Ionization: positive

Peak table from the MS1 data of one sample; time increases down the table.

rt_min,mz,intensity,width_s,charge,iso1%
7.85,169.984,1.5e1,4,-,-
7.85,482.239,1.5e1,6,-,-
7.86,275.195,2.3e1,6,-,-
7.89,602.301,1.5e1,3,-,-
7.91,532.258,2.8e1,3,-,-
7.91,608.265,1.6e1,3,-,-
7.92,102.019,1.8e1,18,-,-
7.92,186.959,4.5e1,2,-,-
7.93,169.974,1.8e1,3,-,-
7.94,531.267,6.8e1,5,-,-
7.94,275.194,2.9e1,5,-,-
7.96,283.233,4.4e1,5,-,-
7.97,607.265,6.6e1,8,-,-
7.97,639.207,5.6e1,7,-,-
7.97,568.281,5.0e1,5,-,-
7.97,485.252,1.9e1,6,-,-
7.97,638.197,7.9e1,9,-,-
7.98,301.247,7.7e1,3,-,-
7.98,636.193,1.9e1,6,-,-
8.02,128.956,5.5e1,11,-,-
8.02,110.020,2.0e1,5,-,-
8.04,130.972,5.4e1,12,-,-
8.04,141.964,4.5e1,15,-,-
8.06,158.005,3.7e1,26,-,-
8.06,154.987,2.4e1,4,-,-
8.07,241.881,2.0e1,5,-,-
8.07,171.995,1.6e1,9,-,-
8.09,110.024,2.6e1,17,-,-
8.09,115.971,1.6e1,12,-,-
8.09,576.115,1.6e1,3,-,-
8.10,130.012,1.9e1,17,-,-
8.13,111.522,1.5e1,12,-,-
8.15,100.514,1.9e1,25,-,-
8.17,141.962,2.8e1,3,-,-
8.17,154.993,1.5e1,4,-,-
8.19,128.954,5.3e1,15,-,-
8.20,186.959,4.1e1,5,-,-
8.20,145.937,1.5e1,6,-,-
8.22,111.987,2.3e1,6,-,-
8.24,130.973,5.4e1,4,-,-
